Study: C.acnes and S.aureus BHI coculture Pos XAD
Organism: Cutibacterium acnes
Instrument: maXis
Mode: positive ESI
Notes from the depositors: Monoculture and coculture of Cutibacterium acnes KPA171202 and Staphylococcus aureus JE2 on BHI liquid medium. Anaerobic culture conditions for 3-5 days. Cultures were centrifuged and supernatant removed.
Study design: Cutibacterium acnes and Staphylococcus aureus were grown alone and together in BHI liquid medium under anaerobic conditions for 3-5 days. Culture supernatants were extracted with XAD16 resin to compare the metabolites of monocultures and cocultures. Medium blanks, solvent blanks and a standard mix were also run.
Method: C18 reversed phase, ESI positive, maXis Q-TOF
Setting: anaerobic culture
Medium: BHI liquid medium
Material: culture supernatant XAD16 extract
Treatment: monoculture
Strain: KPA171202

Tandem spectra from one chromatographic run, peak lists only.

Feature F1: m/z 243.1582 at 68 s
227.1375=8.6 226.1547=24.3 226.1197=22.8 225.1249=9.4 209.0941=39.0 208.1076=100.0 207.1136=13.6 187.1080=21.3 182.1008=14.5 181.0980=89.5 180.1138=79.2 179.1183=8.5 166.0872=22.9 147.1134=76.4 131.1192=21.7 130.0880=46.6 129.1037=50.3 127.0879=11.8

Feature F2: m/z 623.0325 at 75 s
623.0326=100.0 558.0168=31.2 541.0085=10.8 540.0062=94.4 477.9891=33.9 475.9939=20.6 457.9811=5.1 455.9882=19.9 415.9735=13.5 413.9747=14.6 393.9697=19.8 353.9546=4.7 351.9576=8.6 350.1213=4.6 333.9492=4.5 331.9546=10.0 289.9427=6.8 269.9380=5.0

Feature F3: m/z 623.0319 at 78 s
623.0324=100.0 559.0217=4.0 558.0167=32.9 541.0087=12.7 540.0057=94.7 478.9862=5.2 477.9880=37.1 475.9936=21.6 457.9855=5.4 455.9870=16.9 415.9721=14.0 413.9777=13.2 393.9706=20.2 353.9530=4.3 351.9593=8.1 333.9470=4.5 331.9545=9.2 289.9426=5.6

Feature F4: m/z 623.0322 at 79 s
623.0323=89.6 559.0178=4.1 558.0170=31.3 541.0070=10.2 540.0055=100.0 477.9893=39.2 475.9927=20.1 457.9802=5.1 455.9856=17.5 415.9719=12.4 413.9773=14.4 395.9662=4.2 393.9708=20.0 353.9541=5.1 351.9576=7.8 331.9533=11.1 291.9390=4.4 289.9432=5.8

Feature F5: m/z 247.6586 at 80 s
238.1671=10.1 235.1189=16.7 232.1238=11.6 231.1238=100.0 229.1532=21.0 221.1387=13.5 209.1367=7.0 203.1277=6.7 195.1077=8.6 194.1260=9.2 176.1188=15.2 167.0820=7.4 166.0654=6.2 157.1091=7.9 156.0787=6.3 129.1029=15.3 112.0893=17.2 110.0727=83.6

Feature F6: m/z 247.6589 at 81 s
238.1674=11.7 235.1180=20.6 232.1272=20.3 231.1246=100.0 229.1567=22.8 226.1540=11.0 221.1394=14.9 195.1120=20.1 194.1309=9.5 192.1135=8.7 183.1514=13.2 176.1187=29.9 167.1174=9.8 166.0627=14.9 157.1110=16.3 115.0886=12.6 112.0879=28.8 110.0740=75.4

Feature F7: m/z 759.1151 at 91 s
623.0375=14.8 622.0280=100.0 540.0095=5.1 140.0360=3.8 138.0942=10.5 122.0700=5.3 121.0657=33.7

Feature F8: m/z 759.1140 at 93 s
623.0344=12.4 622.0299=100.0 540.0212=2.2 138.0933=7.2 122.0698=5.1 121.0667=36.6

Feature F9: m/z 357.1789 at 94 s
286.1478=23.2 255.1456=13.5 244.1692=14.2 244.1304=17.7 229.1300=11.6 227.1105=12.0 225.0993=8.9 209.0922=15.6 187.1080=100.0 181.1009=10.8 171.0752=14.3 156.0750=8.8 155.0811=30.3 143.0834=28.0 141.1051=9.9 129.1057=11.5 127.0875=25.1 110.0739=27.6

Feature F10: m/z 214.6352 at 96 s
213.0805=23.3 197.0990=41.8 175.1191=87.6 169.0984=38.8 158.0912=28.8 156.0766=16.8 155.0816=27.2 140.0782=12.3 138.0586=13.7 136.0789=18.0 130.0888=15.2 129.1042=63.6 127.0865=21.7 120.0821=27.8 116.0724=13.7 115.0880=17.9 112.0893=17.9 110.0721=100.0

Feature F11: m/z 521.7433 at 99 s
505.2453=35.0 435.2286=30.0 386.2040=28.5 341.2160=91.8 320.1727=39.5 303.1426=43.4 292.1767=47.9 276.1549=17.3 275.1508=100.0 244.1650=35.9 244.1328=20.5 217.0894=17.2 216.0984=66.0 203.1042=84.1 201.1242=24.0 173.1285=47.4 157.1101=38.0 143.1187=47.0

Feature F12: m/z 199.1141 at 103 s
197.1293=2.2 197.0915=2.2 190.1340=3.8 181.1089=6.9 178.1331=7.9 169.1383=2.9 166.0612=9.8 156.0785=3.4 154.0756=2.4 138.0674=3.0 136.0903=2.4 111.0753=7.0 110.0732=100.0

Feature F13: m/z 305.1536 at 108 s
275.1503=2.5 245.1450=8.1 244.1405=75.1 228.1152=10.5 227.1140=100.0 226.1309=3.1 209.1028=12.9 203.1039=10.4 202.1203=3.3 201.1228=3.9 185.0946=11.5 173.1286=6.7 138.0690=6.3 137.0798=2.7 136.0774=20.0 129.1030=4.3 115.0895=3.6 112.0880=2.4

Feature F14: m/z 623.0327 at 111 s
623.0311=100.0 558.0154=29.8 541.0098=11.8 540.0053=96.8 478.9913=4.3 477.9892=39.2 475.9943=19.2 457.9822=6.1 455.9855=16.5 415.9727=13.2 413.9763=11.4 393.9703=20.7 353.9550=6.3 351.9581=6.9 333.9498=4.1 331.9539=9.1 289.9433=6.0 269.9362=4.1

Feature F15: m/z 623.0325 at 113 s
623.0318=100.0 558.0161=30.9 541.0067=12.0 540.0057=94.4 477.9894=36.0 475.9935=23.7 457.9821=6.0 455.9884=16.1 415.9718=12.7 413.9767=12.8 395.9669=4.6 393.9704=18.4 373.9658=5.3 353.9529=4.5 351.9614=6.9 331.9524=10.9 289.9425=7.1 287.9453=5.2

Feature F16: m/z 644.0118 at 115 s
644.0074=55.3 642.3040=6.4 626.3141=8.5 544.2336=12.3 498.2152=9.9 488.2101=20.6 487.2130=100.0 471.1906=6.8 470.1893=11.5 457.2212=8.8 456.2224=20.9 390.1655=18.9 367.1958=7.0 329.1808=6.5 244.1280=14.9 175.1187=9.7 155.0827=7.7 127.0915=6.9

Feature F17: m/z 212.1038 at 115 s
202.9614=2.3 196.0785=4.3 195.0770=46.7 183.1463=3.0 154.0739=4.5 153.0672=10.1 138.1316=2.4 126.0768=5.5 125.0725=100.0 120.0839=6.4 110.0728=2.2 103.0558=3.5

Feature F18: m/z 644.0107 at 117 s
644.0071=43.9 641.3104=7.7 545.2370=8.1 488.2203=26.3 487.2133=100.0 473.2449=9.7 470.1879=9.2 456.2188=27.6 390.1583=15.3 299.1359=7.0 254.1479=12.5 244.1324=21.7 231.1239=13.1 175.1154=11.2 155.0808=7.1 129.1070=7.8 127.0839=11.3 110.0738=11.0

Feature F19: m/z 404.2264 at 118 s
351.1451=14.8 323.1464=11.4 299.1709=9.6 294.1189=7.2 266.1600=21.3 266.1241=16.5 249.1349=6.8 245.1312=10.5 244.1298=100.0 232.1334=7.7 231.1262=13.7 227.1037=20.8 173.1280=6.3 147.0785=40.7 130.0501=6.3 129.1008=7.5 110.0724=12.8 101.0727=6.3

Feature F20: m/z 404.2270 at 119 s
377.1933=9.3 351.1372=11.3 323.1466=12.1 305.1360=9.0 299.1697=11.1 294.1202=8.1 266.1608=21.0 266.1284=9.9 245.1329=9.1 244.1287=100.0 231.1233=38.2 227.1021=33.2 186.0869=14.4 155.0920=8.0 147.0782=43.9 130.0492=10.1 129.1022=11.4 110.0729=19.4

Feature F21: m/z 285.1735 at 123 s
270.1927=35.6 254.1673=18.5 253.1660=100.0 229.0999=85.3 227.1127=13.5 211.1423=34.9 203.1032=65.3 201.1026=14.8 185.1009=30.0 183.1505=46.2 181.0971=30.8 175.1205=17.4 156.0765=26.6 136.0787=19.7 120.0849=15.3 115.0886=16.2 113.0741=14.7 110.0745=36.2

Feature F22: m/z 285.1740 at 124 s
271.1180=17.8 270.1953=23.9 254.1637=24.5 253.1666=94.0 229.1005=100.0 228.1165=18.8 203.1023=80.6 189.1233=26.3 185.1664=14.6 185.1038=17.6 183.1488=78.3 181.0970=34.4 175.1121=14.9 156.0780=28.1 153.1035=21.9 141.1038=14.7 120.0833=17.0 110.0732=43.1

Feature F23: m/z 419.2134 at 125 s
410.2126=13.3 384.2006=44.3 268.1263=15.6 263.1081=15.6 244.1309=20.9 217.0844=13.1 214.1301=13.9 203.1019=14.1 197.1042=37.8 188.1087=13.7 187.1081=100.0 186.1214=16.7 175.1224=12.9 171.0775=17.1 155.0831=16.7 143.0796=15.3 127.0873=19.5 110.0727=12.9

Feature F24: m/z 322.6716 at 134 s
304.1606=20.8 269.1217=14.6 238.1193=12.7 231.1229=23.0 187.0699=24.9 176.1229=17.2 175.1196=87.8 174.1318=17.8 173.1288=75.7 171.0785=42.5 159.0834=11.2 158.0929=27.1 155.0845=13.4 143.1193=100.0 143.0804=32.4 120.0813=18.0 116.0729=12.2 110.0727=23.8

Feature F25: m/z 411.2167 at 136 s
409.2025=24.2 368.2037=27.0 365.1841=16.4 311.1792=23.2 294.1403=14.0 245.1314=12.8 228.1378=18.1 226.1162=12.8 197.1655=14.3 197.1289=13.3 187.1071=100.0 185.1270=14.2 173.1291=12.8 171.0770=18.2 157.1373=17.3 155.0834=19.7 129.1031=61.5 127.0863=17.9

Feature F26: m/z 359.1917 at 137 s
326.1471=3.2 231.0983=4.3 213.0920=3.1 211.1081=3.9 197.1649=3.4 190.0899=8.0 189.0879=100.0 188.1004=3.0 175.1104=3.1 171.0751=3.9 155.0833=3.8 144.1225=3.1 143.1179=16.7 143.0831=3.6 141.1037=8.9 136.0805=5.2 129.1049=10.3 102.0571=2.9

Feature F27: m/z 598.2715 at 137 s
598.2774=16.8 515.2218=35.8 511.2494=31.6 453.2462=26.6 430.2313=25.1 414.2007=30.7 340.2069=13.8 339.2033=35.6 321.1920=25.8 262.1026=20.6 245.0762=23.0 244.1298=100.0 240.1339=57.5 187.0724=26.1 159.0780=38.9 147.0756=23.4 141.0666=21.7 129.1024=20.3

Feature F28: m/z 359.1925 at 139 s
235.1131=2.3 211.1079=2.8 191.0871=2.3 190.0909=10.3 189.0875=100.0 183.1475=14.8 183.1213=2.6 171.0747=3.5 157.1008=2.4 156.0801=3.4 155.0838=3.5 143.1181=15.5 141.1019=4.7 136.0772=3.0 130.0510=3.4 129.1037=2.7 120.0694=2.7 110.0751=3.3

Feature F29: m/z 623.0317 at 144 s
623.0316=100.0 558.0167=29.8 541.0110=11.9 540.0056=89.0 477.9885=35.2 475.9920=21.1 457.9846=6.1 455.9854=17.1 415.9698=12.1 413.9752=12.2 395.9656=4.5 393.9702=19.0 353.9556=4.3 351.9604=9.1 331.9537=10.4 329.9584=5.5 289.9413=4.5 287.9458=4.2

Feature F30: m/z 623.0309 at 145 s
623.0325=91.8 559.0154=4.2 558.0180=31.7 541.0070=12.3 540.0052=100.0 477.9876=37.1 475.9919=22.7 457.9828=5.5 455.9882=18.5 415.9723=12.5 413.9765=13.7 393.9692=20.4 353.9558=4.3 351.9599=6.6 331.9524=11.2 291.9373=5.2 289.9421=7.0 287.9485=4.3

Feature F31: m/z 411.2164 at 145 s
411.2185=5.4 380.2051=5.7 368.2005=21.1 357.1784=6.5 340.2109=7.2 311.1831=19.1 294.1560=6.9 283.1948=6.9 245.1304=5.0 244.1266=6.9 228.1345=15.0 188.1111=9.8 187.1083=100.0 171.0785=4.8 155.0816=10.5 143.0838=4.9 129.1022=14.5 127.0892=12.5

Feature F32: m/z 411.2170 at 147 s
380.2444=7.0 368.2029=29.5 366.6932=5.8 357.1770=6.4 340.2078=12.1 311.1804=16.0 294.1578=7.7 244.1342=7.5 233.1302=7.9 228.1332=7.5 219.1348=6.8 188.1116=9.0 187.1077=100.0 171.0754=9.0 155.0822=14.7 139.0937=6.0 129.1004=5.7 127.0884=11.0

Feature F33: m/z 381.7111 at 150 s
367.2109=5.2 351.1692=4.1 343.2313=5.8 292.1279=4.3 257.1245=4.0 240.1335=18.4 239.1506=13.0 239.1135=7.8 226.1544=3.4 216.1447=4.4 215.1398=43.4 181.0977=15.6 147.0447=8.2 146.0937=5.1 137.0797=6.7 136.0767=100.0 129.1037=27.3 119.0507=7.4

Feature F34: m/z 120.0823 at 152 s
120.0825=17.0 118.0639=5.8 104.0596=10.6 103.0565=100.0 102.0483=8.1

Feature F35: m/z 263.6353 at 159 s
251.1484=13.6 245.1412=4.5 244.1666=13.0 234.1230=6.8 228.1180=9.2 227.1143=86.8 223.1564=4.6 210.1076=3.1 209.1021=17.7 181.1081=8.4 166.0626=7.2 156.0762=6.7 147.1144=4.4 143.1193=12.8 141.0671=5.4 138.0681=4.5 111.0750=4.8 110.0737=100.0

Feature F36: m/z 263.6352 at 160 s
251.1513=8.5 245.1394=6.9 244.1657=12.3 234.1228=4.4 228.1160=10.4 227.1147=89.5 223.1560=6.4 210.1042=3.4 209.1046=23.4 181.1103=8.1 166.0626=13.2 156.0797=7.6 143.1186=16.4 141.0694=3.4 138.0686=4.4 129.1052=3.3 111.0760=5.5 110.0733=100.0

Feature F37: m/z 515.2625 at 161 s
515.2637=17.2 488.2840=7.6 433.1744=6.2 395.1996=9.6 277.0864=8.9 266.1602=15.1 248.1508=11.5 245.1697=10.8 244.1653=100.0 244.1256=11.7 237.1096=12.5 226.1560=23.1 217.1304=13.2 155.0930=9.9 147.1115=19.8 129.1037=27.6 120.0824=10.1 110.0727=57.2

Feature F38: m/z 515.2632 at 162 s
515.2584=23.9 513.3120=7.7 488.2933=8.1 483.2664=6.4 478.2353=6.6 266.1608=24.6 248.1502=10.9 245.1713=15.6 245.1270=7.1 244.1652=100.0 244.1253=11.7 237.1119=8.6 226.1540=18.9 217.1330=11.8 147.1136=16.3 147.0771=7.1 129.1030=35.4 110.0734=43.4

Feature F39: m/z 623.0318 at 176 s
623.0316=98.7 559.0174=4.4 558.0176=34.0 541.0097=13.3 540.0060=100.0 478.9859=4.4 477.9884=40.0 475.9925=22.0 457.9820=7.5 455.9871=21.4 415.9742=17.2 413.9760=13.0 393.9694=22.2 351.9598=6.9 331.9529=8.0 311.9472=4.1 289.9429=7.0 269.9357=4.6

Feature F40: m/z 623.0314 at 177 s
623.0313=95.4 558.0142=32.9 541.0087=10.5 540.0061=100.0 477.9880=39.4 475.9936=23.2 457.9834=6.1 455.9872=19.8 415.9717=12.8 413.9765=13.4 395.9662=4.7 393.9698=20.5 353.9527=4.8 351.9584=9.5 333.9493=5.9 331.9531=11.6 289.9427=7.4 287.9467=4.8

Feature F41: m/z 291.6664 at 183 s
275.1038=25.0 268.1726=12.3 254.1583=14.8 247.1090=47.2 241.1363=19.8 240.1331=100.0 233.1278=13.3 222.1228=20.0 215.1395=97.6 202.0843=19.6 195.1154=13.9 169.1366=23.1 136.0773=74.0 131.0819=13.3 129.1036=80.4 112.0902=19.0 110.0714=32.7 107.0495=14.1

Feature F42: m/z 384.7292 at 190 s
382.2551=18.6 323.1450=13.7 271.1897=18.0 270.1943=14.4 266.1246=12.5 254.1602=18.8 244.1283=13.4 238.1667=14.3 237.1360=14.7 232.1257=15.2 231.1245=100.0 227.1024=25.8 226.1539=12.5 183.1487=22.1 130.0512=18.9 129.1025=22.9 112.0884=13.3 110.0731=78.2

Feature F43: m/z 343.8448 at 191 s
341.1801=20.7 320.1724=9.3 288.1570=9.2 266.1583=20.0 245.1679=7.9 245.1278=9.2 244.1658=60.3 230.1155=12.4 226.1583=9.1 217.1337=32.9 173.0950=8.8 156.0780=14.5 155.0873=14.4 147.1117=17.5 130.0883=14.4 129.1027=25.2 120.0831=23.9 110.0733=100.0

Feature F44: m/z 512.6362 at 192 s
491.3211=16.7 426.2393=28.1 313.1472=13.6 302.1342=61.9 245.1318=20.7 244.1677=17.8 244.1293=100.0 231.1238=25.7 227.1031=16.7 226.1488=17.5 186.1252=17.7 171.0755=13.0 169.0998=10.2 155.0841=22.9 147.0782=30.8 129.1036=36.9 127.0888=12.7 110.0732=19.5

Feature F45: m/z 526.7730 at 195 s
526.7707=5.3 501.2354=7.9 484.2121=5.1 483.2196=5.4 379.2098=5.8 373.1743=6.3 361.1964=9.2 341.2173=13.2 301.1510=5.4 251.1514=11.8 244.1642=5.9 244.1294=21.9 224.1572=7.6 223.1561=28.4 203.1022=100.0 189.0868=5.7 171.0793=7.3 110.0730=18.7

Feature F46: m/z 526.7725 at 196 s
501.2385=5.5 430.2313=4.9 396.2334=4.2 361.1956=16.1 341.2173=21.6 301.1530=6.8 251.1496=24.1 244.1669=8.0 244.1271=16.5 240.1319=7.9 223.1558=35.0 205.1044=4.3 204.1088=11.4 203.1040=100.0 187.1067=5.4 155.0809=5.6 129.1028=4.7 110.0739=13.4

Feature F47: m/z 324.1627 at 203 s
292.1631=3.6 273.1377=12.9 272.1353=100.0 271.1520=6.9 269.1595=4.6 255.1094=6.1 254.1249=3.2 244.1398=2.8 229.1548=8.1 227.1144=2.9 213.0870=10.1 210.0892=7.6 200.1508=9.9 183.1495=7.8 183.1242=3.8 178.0908=6.3 157.1093=2.8 112.0887=4.1

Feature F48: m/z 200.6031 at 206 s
175.1197=2.2 174.1381=2.4 170.0594=4.3 166.0601=4.2 163.1063=3.0 162.1037=14.5 156.0781=3.7 153.9577=2.2 138.0663=3.9 135.9470=2.2 132.0798=3.0 130.0661=2.0 121.0856=9.4 120.0827=100.0 115.0548=2.1 111.0764=5.8 110.0736=96.5 103.0576=16.4

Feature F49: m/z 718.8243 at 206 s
718.8212=95.5 716.8714=24.9 716.3488=41.7 715.8610=55.7 681.3226=36.2 655.7980=26.7 655.2941=58.6 654.7941=87.8 628.2695=36.6 511.2503=44.7 462.2274=24.6 415.1437=43.0 414.1952=50.3 301.1268=16.6 300.1199=59.9 244.1277=100.0 171.0766=59.7 155.0819=25.7

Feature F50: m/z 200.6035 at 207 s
170.0614=2.8 166.0638=4.3 162.1030=15.6 146.9610=2.1 138.0663=2.2 132.0863=2.2 129.1024=3.4 121.0846=9.4 120.0825=82.8 111.0759=7.8 110.0730=100.0 104.0583=3.2 103.0561=11.8

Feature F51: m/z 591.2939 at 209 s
591.2946=40.7 460.2563=6.2 425.7198=6.5 425.2180=9.9 424.7158=18.4 411.7270=8.4 379.2089=8.3 376.1918=6.9 361.1969=13.9 333.1470=16.3 332.1447=100.0 314.1346=9.1 251.1500=26.0 235.0930=27.5 223.1555=42.9 185.0929=26.9 157.0986=10.6 110.0734=18.2

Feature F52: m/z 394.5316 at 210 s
379.2102=8.4 361.1963=15.3 309.1802=6.6 251.1509=20.6 240.1348=10.9 239.1514=6.1 223.1561=46.0 190.0909=10.3 189.0877=100.0 187.1083=6.3 178.1344=9.3 177.1023=18.9 148.0618=17.9 130.0512=19.7 129.1033=15.8 120.0826=16.8 110.0735=42.3 102.0569=9.0

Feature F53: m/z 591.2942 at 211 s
591.2965=28.9 589.3118=8.2 430.2278=10.5 424.7198=11.3 379.2080=11.3 361.1953=12.3 333.1489=14.7 332.1443=100.0 314.1317=9.0 251.1506=29.8 244.1283=9.0 235.0920=35.9 223.1552=45.0 187.1050=8.5 185.0923=30.0 171.0750=10.0 157.0968=16.2 110.0731=22.6

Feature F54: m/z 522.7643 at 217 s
484.2061=11.4 472.2400=29.9 444.2462=12.2 373.1702=18.0 333.1490=15.7 332.1447=100.0 317.1440=10.7 314.1331=14.3 242.1500=24.1 240.1340=17.0 239.1497=10.8 235.0920=41.5 225.1240=12.1 185.0919=32.5 157.0980=20.7 148.0608=22.3 131.1184=15.4 129.1040=22.0

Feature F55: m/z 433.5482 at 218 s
413.1596=35.8 388.6696=38.1 388.1685=100.0 374.1708=22.8 363.1768=18.0 356.1692=16.6 332.6529=32.9 324.1397=19.1 314.1701=21.5 310.1422=39.9 296.1594=23.7 285.1016=35.9 278.1428=15.5 221.1036=24.2 217.1184=63.2 183.1497=20.5 110.0732=18.1 101.0733=16.4

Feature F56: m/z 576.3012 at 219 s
576.3008=11.4 573.3134=10.8 500.2361=7.4 420.2206=5.4 419.7191=10.6 405.7219=7.2 363.1764=23.8 315.1706=19.0 314.1704=100.0 299.2052=8.0 279.1333=7.6 266.1244=19.0 244.1292=7.0 235.1193=13.9 217.1183=42.4 183.1498=6.9 155.0912=6.5 110.0730=5.4

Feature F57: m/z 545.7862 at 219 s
545.7864=16.9 456.2435=4.5 402.2300=5.6 374.1750=5.3 373.1715=24.2 368.2026=5.7 367.1949=8.0 366.6931=15.4 311.1812=8.7 261.1274=7.3 260.1238=59.2 242.1136=21.6 204.1051=10.6 203.1028=100.0 171.0775=6.1 169.1343=4.9 155.0828=34.8 127.0879=19.7

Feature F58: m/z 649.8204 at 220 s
649.8223=14.0 647.3231=5.1 647.2714=5.2 573.3143=5.8 493.2375=9.5 479.2410=3.5 446.1874=5.6 413.1586=8.1 388.6707=5.1 388.1681=13.8 363.1761=5.2 315.1735=16.3 314.1702=100.0 285.1009=8.0 235.1179=3.9 221.1041=4.4 217.1180=31.3 189.0866=3.5

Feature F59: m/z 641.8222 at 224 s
641.8228=15.9 631.2768=5.2 573.3118=8.7 533.7667=4.2 485.7416=5.2 485.2405=9.6 471.2395=5.3 428.6986=4.3 397.1645=15.5 380.6735=6.1 380.1719=14.8 363.1771=11.3 315.1738=17.6 314.1704=100.0 269.1068=19.1 235.1188=7.7 218.1215=3.9 217.1186=35.6

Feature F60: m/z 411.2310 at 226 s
379.2076=2.1 357.2242=3.3 244.1622=2.6 244.1356=4.7 227.1140=7.9 214.1273=10.8 213.1234=100.0 203.1028=8.0 199.1447=3.0 187.1076=2.6 185.1648=6.5 171.1498=6.5 136.0766=3.9 129.1041=4.7 120.0829=3.7 116.0725=8.5 110.0732=2.6
